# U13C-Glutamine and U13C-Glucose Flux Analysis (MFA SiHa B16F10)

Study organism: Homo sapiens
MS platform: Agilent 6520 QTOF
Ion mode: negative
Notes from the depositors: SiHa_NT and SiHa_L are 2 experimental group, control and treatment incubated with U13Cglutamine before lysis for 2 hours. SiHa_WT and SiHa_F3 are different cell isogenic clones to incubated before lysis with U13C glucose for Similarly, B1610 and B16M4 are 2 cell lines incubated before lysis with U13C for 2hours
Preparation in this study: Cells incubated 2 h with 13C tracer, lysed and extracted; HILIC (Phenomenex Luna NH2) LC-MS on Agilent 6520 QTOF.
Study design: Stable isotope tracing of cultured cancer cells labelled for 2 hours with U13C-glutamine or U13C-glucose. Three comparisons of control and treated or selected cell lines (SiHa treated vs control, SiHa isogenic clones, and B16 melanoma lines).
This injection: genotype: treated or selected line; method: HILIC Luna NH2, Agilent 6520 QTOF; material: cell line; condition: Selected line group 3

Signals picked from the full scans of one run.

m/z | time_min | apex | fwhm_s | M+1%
269.146 | 4.56 | 7.5e3 | 44 | 17
88.041 | 4.57 | 1.3e4 | 97 | -
861.552 | 4.59 | 3.6e4 | 58 | -
117.075 | 4.59 | 3.0e4 | 59 | -
296.134 | 4.59 | 1.7e4 | 56 | -
290.041 | 4.61 | 4.4e3 | 57 | -
116.072 | 4.66 | 4.6e5 | 60 | -
405.153 | 4.66 | 1.3e4 | 86 | -
328.144 | 4.66 | 7.3e3 | 46 | -
470.227 | 4.66 | 5.7e3 | 46 | 11
171.138 | 4.67 | 5.6e3 | 36 | -
255.132 | 4.72 | 8.8e3 | 31 | 14
271.101 | 4.76 | 1.3e4 | 48 | -
873.615 | 4.77 | 4.3e3 | 28 | -
465.173 | 4.79 | 5.1e3 | 48 | -
847.612 | 4.82 | 5.8e3 | 30 | 54
406.155 | 4.82 | 4.5e3 | 52 | -
373.166 | 4.84 | 4.1e3 | 10 | 22
790.559 | 4.86 | 1.3e4 | 48 | 50
317.134 | 4.89 | 4.4e3 | 4 | -
303.139 | 4.94 | 6.1e3 | 19 | -
350.155 | 4.96 | 5.8e4 | 28 | -
316.147 | 4.96 | 1.4e4 | 17 | -
157.123 | 4.97 | 2.5e4 | 37 | -
351.151 | 5.01 | 8.4e3 | 29 | -
317.129 | 5.01 | 4.9e3 | 8 | 32
816.575 | 5.02 | 1.1e4 | 49 | 55
344.134 | 5.04 | 1.1e4 | 44 | 22
147.045 | 5.06 | 2.6e4 | 41 | -
338.037 | 5.06 | 4.5e3 | 40 | 26
421.174 | 5.06 | 3.9e3 | 49 | -
164.071 | 5.07 | 4.3e5 | 40 | 10
376.143 | 5.09 | 6.3e3 | 44 | 31
315.140 | 5.11 | 3.8e3 | 21 | -
389.164 | 5.12 | 1.5e4 | 27 | -
166.076 | 5.12 | 4.8e3 | 41 | -
192.049 | 5.14 | 1.6e4 | 40 | -
688.491 | 5.14 | 5.3e3 | 43 | -
518.227 | 5.16 | 5.6e3 | 45 | -
887.565 | 5.17 | 2.1e4 | 88 | -
334.128 | 5.17 | 1.7e4 | 31 | -
390.156 | 5.17 | 6.9e3 | 35 | -
356.136 | 5.17 | 4.3e3 | 31 | 23
129.056 | 5.21 | 6.6e4 | 49 | -
519.180 | 5.21 | 5.5e3 | 29 | 29
714.507 | 5.26 | 1.2e4 | 50 | -
498.288 | 5.26 | 7.1e3 | 44 | 35
493.195 | 5.27 | 1.1e4 | 23 | -
387.166 | 5.27 | 4.4e3 | 63 | -
715.510 | 5.31 | 5.4e3 | 53 | -
203.082 | 5.32 | 1.2e5 | 36 | 14
148.044 | 5.32 | 7.9e4 | 51 | -
764.526 | 5.32 | 6.8e3 | 52 | -
289.093 | 5.32 | 5.5e3 | 24 | -
460.181 | 5.32 | 4.6e3 | 39 | -
383.146 | 5.36 | 4.9e3 | 36 | -
193.053 | 5.36 | 4.9e3 | 113 | -
323.107 | 5.39 | 1.4e4 | 52 | -
615.230 | 5.39 | 1.4e4 | 37 | 38
343.089 | 5.39 | 1.1e4 | 69 | -
307.112 | 5.41 | 1.5e5 | 51 | 18
333.092 | 5.41 | 1.7e4 | 45 | -
229.134 | 5.41 | 1.1e4 | 55 | 20
316.127 | 5.41 | 6.2e3 | 13 | -
328.119 | 5.41 | 4.8e3 | 19 | -
345.090 | 5.42 | 5.1e3 | 29 | -
150.040 | 5.42 | 4.4e3 | 46 | -
360.116 | 5.47 | 3.9e3 | 51 | -
239.076 | 5.51 | 6.1e3 | 78 | -
179.056 | 5.52 | 2.7e4 | 136 | -
115.043 | 5.59 | 5.1e3 | 67 | -
502.201 | 5.64 | 3.9e3 | 48 | -
114.056 | 5.67 | 9.4e3 | 61 | -
370.107 | 5.81 | 1.8e4 | 45 | 22
863.562 | 5.86 | 1.4e4 | 135 | -
867.575 | 5.87 | 4.5e3 | 124 | -
804.576 | 5.89 | 5.1e3 | 63 | -
740.522 | 5.91 | 3.9e3 | 73 | -
61.989 | 5.94 | 5.8e3 | 48 | -
722.512 | 5.96 | 6.3e3 | 64 | 50
345.088 | 5.96 | 4.4e3 | 43 | -
748.528 | 6.16 | 1.1e4 | 52 | -
749.531 | 6.27 | 5.6e3 | 53 | -
602.326 | 6.32 | 6.0e3 | 66 | 33
599.317 | 6.34 | 7.8e3 | 67 | -
242.080 | 6.34 | 6.8e3 | 95 | -
889.578 | 6.36 | 8.2e3 | 110 | -
698.512 | 6.36 | 4.8e3 | 54 | -
316.118 | 6.39 | 1.0e4 | 89 | -
353.148 | 6.41 | 8.4e3 | 119 | -
597.304 | 6.41 | 6.9e3 | 61 | -
762.564 | 6.42 | 5.2e3 | 34 | 50
221.053 | 6.44 | 4.6e3 | 54 | -
247.042 | 6.44 | 4.4e3 | 49 | -
600.315 | 6.46 | 1.3e4 | 65 | 31
389.125 | 6.46 | 9.3e3 | 50 | -
154.947 | 6.61 | 1.7e4 | 129 | -
171.006 | 6.61 | 4.2e3 | 69 | -
371.059 | 6.67 | 1.9e4 | 27 | 23
165.057 | 6.71 | 4.5e3 | 21 | -
136.936 | 6.81 | 4.3e3 | 122 | -
207.068 | 6.82 | 2.1e4 | 242 | -
574.481 | 6.89 | 4.1e3 | 43 | 41
172.957 | 6.91 | 2.8e4 | 134 | -
820.581 | 6.96 | 1.1e4 | 64 | 49
572.480 | 6.97 | 7.6e3 | 39 | -
285.100 | 7.02 | 7.2e3 | 262 | -
536.503 | 7.07 | 5.0e3 | 43 | -
465.173 | 7.11 | 4.5e3 | 73 | 36
534.222 | 7.11 | 3.8e3 | 29 | -
819.594 | 7.16 | 1.5e4 | 66 | -
437.168 | 7.17 | 4.5e3 | 31 | -
406.155 | 7.21 | 6.2e3 | 72 | -
202.048 | 7.21 | 5.3e3 | 38 | -
818.591 | 7.24 | 3.1e4 | 66 | -
596.525 | 7.24 | 6.8e3 | 42 | -
939.644 | 7.24 | 5.0e3 | 36 | 64
834.528 | 7.26 | 9.0e3 | 32 | 55
163.039 | 7.27 | 6.4e3 | 61 | -
383.121 | 7.27 | 5.9e3 | 26 | 24
392.137 | 7.32 | 6.1e3 | 37 | -
180.065 | 7.39 | 2.3e5 | 63 | -
192.065 | 7.39 | 2.1e4 | 31 | -
193.056 | 7.39 | 5.5e3 | 118 | 18
117.054 | 7.49 | 5.1e3 | 65 | -
844.606 | 7.51 | 9.0e3 | 70 | 50
327.062 | 7.56 | 6.2e3 | 48 | -
478.162 | 7.56 | 4.7e3 | 37 | -
176.040 | 7.62 | 1.3e4 | 69 | -
883.584 | 7.64 | 5.4e3 | 48 | 55
181.068 | 7.71 | 2.5e4 | 63 | -
717.525 | 7.76 | 5.1e3 | 61 | 34
732.480 | 7.79 | 4.3e3 | 33 | 51
146.026 | 7.81 | 4.8e3 | 59 | -
716.522 | 7.84 | 1.1e4 | 57 | -
836.543 | 7.92 | 5.1e3 | 63 | 60
742.537 | 7.94 | 1.7e4 | 55 | -
743.541 | 7.99 | 8.6e3 | 53 | 37
190.052 | 8.01 | 5.5e3 | 39 | -
786.527 | 8.04 | 1.9e4 | 36 | -
126.002 | 8.06 | 1.7e4 | 53 | -
286.976 | 8.06 | 6.2e3 | 57 | -
249.020 | 8.09 | 2.0e4 | 44 | 8
787.531 | 8.09 | 9.4e3 | 36 | -
521.031 | 8.09 | 6.7e3 | 42 | -
124.005 | 8.11 | 3.5e5 | 52 | -
760.512 | 8.11 | 3.4e4 | 38 | 49
499.049 | 8.11 | 1.7e4 | 40 | 17
624.063 | 8.11 | 4.7e3 | 34 | -
125.007 | 8.16 | 1.3e4 | 51 | -
749.078 | 8.16 | 5.5e3 | 29 | 25
762.518 | 8.17 | 5.2e3 | 33 | 77
178.048 | 8.19 | 1.8e4 | 46 | -
271.001 | 8.21 | 1.6e4 | 59 | -
166.015 | 8.22 | 5.8e3 | 32 | -
812.542 | 8.29 | 5.6e3 | 59 | -
265.044 | 8.32 | 5.0e3 | 26 | -
820.564 | 8.69 | 4.9e3 | 58 | 54
794.549 | 8.86 | 4.6e3 | 106 | -
700.526 | 8.91 | 1.8e4 | 61 | -
774.528 | 8.96 | 5.5e3 | 70 | -
118.048 | 8.97 | 8.6e4 | 80 | -
74.023 | 8.97 | 1.3e4 | 79 | -
701.529 | 8.99 | 8.0e3 | 71 | 31
726.542 | 9.06 | 7.3e3 | 93 | 51
325.027 | 9.12 | 7.3e3 | 57 | -
441.130 | 9.17 | 1.0e4 | 107 | 37
249.036 | 9.17 | 1.0e4 | 103 | -
443.130 | 9.22 | 4.6e3 | 110 | -
247.038 | 9.29 | 2.6e4 | 103 | -
345.087 | 9.29 | 6.4e3 | 102 | -
274.049 | 9.29 | 5.7e3 | 107 | -
223.047 | 9.29 | 4.2e3 | 93 | -
221.050 | 9.31 | 1.1e4 | 92 | -
174.085 | 9.36 | 6.7e3 | 49 | -
219.077 | 9.37 | 6.8e3 | 46 | -
145.059 | 9.39 | 5.7e3 | 42 | 13
131.080 | 9.42 | 4.8e3 | 46 | -
325.029 | 9.44 | 5.6e3 | 16 | -
788.544 | 9.46 | 6.2e4 | 57 | 47
790.569 | 9.51 | 1.1e4 | 61 | -
255.095 | 9.56 | 8.6e3 | 47 | -
814.559 | 9.59 | 5.8e3 | 64 | 53
791.574 | 9.62 | 5.3e3 | 61 | -
780.565 | 9.64 | 5.1e3 | 84 | -
325.032 | 9.69 | 5.0e3 | 31 | -
189.034 | 9.72 | 6.2e3 | 39 | -
792.583 | 9.79 | 3.8e3 | 58 | -
258.919 | 9.86 | 1.2e4 | 49 | -
330.917 | 9.86 | 6.2e3 | 48 | -
221.111 | 9.87 | 1.2e4 | 47 | 10
332.063 | 9.87 | 6.2e3 | 49 | -
367.241 | 9.87 | 5.2e3 | 102 | 29
208.932 | 9.89 | 6.0e3 | 60 | -
955.972 | 9.94 | 2.9e4 | 45 | -
957.970 | 9.94 | 1.0e4 | 44 | -
261.054 | 9.94 | 7.4e3 | 95 | 17
808.565 | 9.94 | 3.9e3 | 68 | 48
312.907 | 9.96 | 4.4e3 | 44 | -
956.975 | 10.04 | 6.8e3 | 44 | -
300.038 | 10.07 | 4.7e3 | 19 | -
201.056 | 10.11 | 5.8e3 | 13 | -
270.974 | 10.12 | 7.4e3 | 18 | -
205.062 | 10.14 | 3.8e4 | 13 | 11
224.021 | 10.14 | 3.2e4 | 14 | 9
202.052 | 10.14 | 2.4e4 | 13 | 16
227.031 | 10.14 | 1.8e4 | 14 | -
221.012 | 10.14 | 1.5e4 | 14 | 16
204.067 | 10.14 | 1.1e4 | 11 | -
208.072 | 10.14 | 1.1e4 | 12 | -
301.999 | 10.14 | 1.0e4 | 11 | 17
273.986 | 10.14 | 8.5e3 | 17 | -
216.068 | 10.14 | 7.1e3 | 15 | -
305.009 | 10.14 | 6.4e3 | 8 | -
298.988 | 10.14 | 4.7e3 | 11 | -
152.000 | 10.14 | 4.2e3 | 11 | -
181.049 | 10.16 | 1.8e4 | 14 | 11
239.069 | 10.16 | 1.6e4 | 14 | 8
115.021 | 10.17 | 7.9e3 | 14 | -
154.061 | 10.19 | 9.7e4 | 32 | 8
207.093 | 10.19 | 1.5e4 | 7 | -
802.560 | 10.19 | 4.3e3 | 37 | 59
322.077 | 10.22 | 3.3e4 | 18 | 20
321.080 | 10.22 | 8.3e3 | 18 | -
452.175 | 10.22 | 3.9e3 | 18 | 30
190.052 | 10.24 | 1.4e5 | 10 | 5
193.061 | 10.24 | 7.6e4 | 11 | -
187.041 | 10.24 | 5.8e4 | 11 | 11
189.052 | 10.24 | 4.3e4 | 11 | -
192.063 | 10.24 | 2.4e4 | 11 | -
186.044 | 10.24 | 1.3e4 | 10 | -
160.060 | 10.24 | 8.8e3 | 16 | -
291.996 | 10.26 | 4.0e3 | 17 | -
214.048 | 10.31 | 2.8e4 | 32 | -
215.034 | 10.32 | 2.4e4 | 18 | -
272.005 | 10.34 | 4.7e3 | 21 | -
438.163 | 10.36 | 6.6e3 | 18 | 27
218.103 | 10.37 | 2.3e5 | 19 | 10
254.079 | 10.37 | 1.5e4 | 19 | 13
212.021 | 10.37 | 8.4e3 | 21 | 11
146.081 | 10.39 | 1.2e4 | 18 | 11
437.208 | 10.41 | 4.1e3 | 12 | -
128.035 | 10.49 | 2.6e4 | 17 | 7
176.044 | 10.57 | 8.0e3 | 29 | -
232.924 | 10.76 | 5.7e3 | 26 | -
146.045 | 10.79 | 2.1e4 | 19 | 7
358.944 | 11.02 | 6.0e3 | 117 | -
273.127 | 11.31 | 1.1e4 | 22 | 30
135.030 | 11.31 | 9.2e3 | 27 | -
362.974 | 11.31 | 4.3e3 | 38 | -
738.996 | 11.39 | 4.9e3 | 58 | 25
391.288 | 11.39 | 4.0e3 | 102 | -
298.102 | 11.41 | 7.1e3 | 26 | -
216.099 | 11.42 | 2.6e4 | 25 | 12
405.156 | 11.42 | 7.3e3 | 75 | 38
271.098 | 11.42 | 6.9e3 | 80 | 28
193.055 | 11.42 | 5.5e3 | 54 | 20
422.992 | 11.44 | 5.5e3 | 92 | -
586.997 | 11.44 | 4.1e3 | 72 | -
207.069 | 11.46 | 1.3e4 | 107 | 14
614.984 | 11.46 | 4.3e3 | 87 | -
127.001 | 11.47 | 8.2e3 | 94 | -
285.100 | 11.49 | 5.4e3 | 76 | -
552.034 | 11.49 | 3.8e3 | 56 | -
175.043 | 11.52 | 3.4e4 | 58 | -
410.987 | 11.52 | 2.1e4 | 107 | -
465.176 | 11.52 | 3.8e3 | 68 | 41
141.017 | 11.54 | 2.9e5 | 102 | -
59.015 | 11.54 | 5.7e4 | 107 | -
387.026 | 11.54 | 5.4e4 | 74 | 13
305.023 | 11.54 | 5.4e4 | 81 | 10
551.031 | 11.54 | 1.9e4 | 65 | -
574.993 | 11.54 | 1.4e4 | 73 | -
469.029 | 11.56 | 3.0e4 | 67 | 16
444.976 | 11.56 | 3.9e3 | 94 | -
633.033 | 11.57 | 9.8e3 | 55 | -
509.020 | 11.57 | 9.5e3 | 79 | -
345.015 | 11.61 | 2.4e4 | 102 | -
656.995 | 11.61 | 7.8e3 | 65 | 24
715.033 | 11.61 | 5.2e3 | 52 | -
142.020 | 11.62 | 1.4e4 | 100 | -
340.990 | 11.62 | 5.8e3 | 108 | -
223.020 | 11.64 | 2.7e4 | 89 | 8
492.990 | 11.64 | 1.6e4 | 90 | 14
504.995 | 11.66 | 6.9e3 | 82 | 24
522.942 | 11.66 | 6.0e3 | 99 | -
604.941 | 11.71 | 4.0e3 | 62 | -
362.973 | 11.72 | 4.4e3 | 81 | -
532.982 | 11.76 | 5.7e3 | 93 | -
181.009 | 11.76 | 5.6e3 | 150 | -
427.018 | 11.77 | 1.4e4 | 93 | -
263.012 | 11.77 | 7.8e3 | 117 | -
440.945 | 11.87 | 6.0e3 | 86 | -
245.043 | 12.01 | 1.4e4 | 26 | 9
280.970 | 12.04 | 3.9e3 | 153 | -
255.107 | 12.22 | 5.4e3 | 54 | -
151.026 | 12.31 | 1.3e4 | 19 | -
450.979 | 12.32 | 5.9e3 | 117 | 12
173.104 | 12.36 | 8.6e3 | 70 | 9
328.984 | 12.41 | 1.7e4 | 131 | -
246.981 | 12.49 | 1.6e4 | 152 | -
368.977 | 12.49 | 7.6e3 | 102 | -
434.948 | 12.49 | 4.3e3 | 47 | -
195.054 | 12.59 | 8.1e3 | 33 | -
352.945 | 12.67 | 5.0e3 | 59 | -
286.973 | 12.69 | 6.4e3 | 65 | 11
358.939 | 12.69 | 4.3e3 | 17 | -
176.984 | 12.71 | 2.1e4 | 200 | -
287.052 | 12.81 | 1.2e4 | 24 | -
111.021 | 12.82 | 4.2e3 | 24 | -
276.943 | 12.86 | 4.7e3 | 174 | -
270.941 | 12.96 | 4.8e3 | 70 | -
204.971 | 12.99 | 5.1e3 | 80 | -
198.965 | 13.06 | 5.7e3 | 120 | -
254.961 | 13.11 | 6.2e3 | 197 | -
333.060 | 13.19 | 2.5e4 | 20 | 11
336.070 | 13.19 | 9.2e3 | 19 | -
167.022 | 13.22 | 8.9e3 | 17 | -
400.868 | 13.32 | 4.3e3 | 40 | -
334.896 | 13.37 | 5.6e3 | 84 | -
145.099 | 13.51 | 2.2e4 | 50 | -
132.031 | 13.51 | 4.9e3 | 14 | -
150.060 | 13.59 | 5.9e3 | 17 | -
170.035 | 13.62 | 8.8e3 | 20 | -
273.993 | 13.62 | 5.3e3 | 19 | -
146.046 | 13.64 | 3.5e4 | 18 | 18
168.028 | 13.64 | 1.7e4 | 20 | 20
149.056 | 13.64 | 7.3e3 | 18 | -
148.053 | 13.66 | 1.8e4 | 18 | -
128.036 | 13.66 | 3.8e3 | 18 | -
545.070 | 13.91 | 5.8e3 | 22 | 19
567.052 | 13.91 | 4.1e3 | 23 | 17
540.054 | 13.94 | 1.3e4 | 22 | -
562.035 | 13.94 | 8.9e3 | 21 | 23
662.101 | 13.96 | 8.9e3 | 21 | 30
228.932 | 13.96 | 8.0e3 | 84 | -
188.940 | 14.02 | 2.0e4 | 88 | 4
294.904 | 14.02 | 9.4e3 | 86 | -
176.046 | 14.09 | 4.1e3 | 131 | -
122.970 | 14.14 | 8.8e3 | 87 | -
156.954 | 14.27 | 5.9e3 | 120 | -
116.964 | 14.39 | 9.2e3 | 152 | -
194.941 | 14.42 | 7.5e3 | 169 | -
278.048 | 14.59 | 3.8e3 | 24 | -
242.081 | 14.62 | 9.4e3 | 17 | -
168.044 | 14.66 | 1.1e4 | 22 | 8
182.060 | 14.69 | 4.5e3 | 21 | -
96.971 | 14.71 | 4.4e3 | 23 | -
372.023 | 15.26 | 5.5e3 | 27 | -
306.078 | 15.29 | 4.9e5 | 20 | 14
328.060 | 15.29 | 6.1e4 | 23 | 14
272.090 | 15.29 | 2.1e4 | 20 | 13
344.034 | 15.29 | 1.2e4 | 24 | 17
679.106 | 15.29 | 4.6e3 | 16 | 34
350.042 | 15.31 | 1.6e4 | 25 | 18
635.143 | 15.31 | 1.2e4 | 16 | 30
310.090 | 15.31 | 8.9e3 | 22 | -
657.124 | 15.32 | 7.1e3 | 16 | 26
311.094 | 15.32 | 4.3e3 | 20 | 35
143.048 | 15.34 | 5.6e3 | 21 | -
366.016 | 15.36 | 6.5e3 | 26 | -
526.166 | 15.44 | 5.0e4 | 21 | 33
295.044 | 15.44 | 6.8e3 | 16 | 24
353.050 | 15.56 | 2.4e5 | 17 | 21
267.093 | 15.56 | 4.6e3 | 14 | 20
356.058 | 15.56 | 3.8e3 | 11 | -
375.032 | 15.57 | 8.9e3 | 17 | 26
173.959 | 15.57 | 6.4e3 | 98 | -
141.018 | 15.62 | 4.9e3 | 119 | -
156.951 | 15.62 | 4.8e3 | 44 | -
355.067 | 15.64 | 2.2e4 | 11 | 18
373.084 | 15.64 | 5.8e3 | 16 | 20
248.975 | 15.64 | 5.4e3 | 93 | -
308.108 | 15.66 | 1.6e4 | 14 | -
333.092 | 15.66 | 1.4e4 | 20 | -
309.108 | 15.66 | 6.2e3 | 14 | -
229.136 | 15.69 | 1.3e4 | 19 | 21
454.112 | 15.69 | 4.8e3 | 25 | -
371.048 | 15.69 | 4.0e3 | 15 | -
289.102 | 15.71 | 7.0e4 | 17 | 19
307.112 | 15.72 | 7.6e4 | 19 | -
203.068 | 15.72 | 3.8e3 | 13 | -
507.057 | 15.74 | 1.4e4 | 15 | 34
233.070 | 15.76 | 5.4e3 | 12 | -
218.068 | 15.76 | 3.9e3 | 14 | -
231.064 | 15.79 | 2.4e4 | 11 | -
261.074 | 15.79 | 7.7e3 | 15 | 20
189.054 | 15.79 | 5.4e3 | 17 | -
161.046 | 15.79 | 4.5e3 | 14 | -
263.082 | 15.81 | 5.0e3 | 14 | 23
147.031 | 15.81 | 4.7e3 | 16 | 15
193.032 | 15.86 | 5.7e3 | 17 | -
115.052 | 15.87 | 2.0e4 | 21 | -
70.059 | 15.87 | 5.0e3 | 17 | -
112.042 | 15.89 | 8.9e3 | 20 | 15
210.030 | 15.91 | 5.1e4 | 21 | 7
311.978 | 15.91 | 7.4e3 | 18 | -
289.997 | 15.91 | 7.2e3 | 17 | -
632.100 | 15.91 | 6.2e3 | 14 | -
174.956 | 15.91 | 5.3e3 | 108 | -
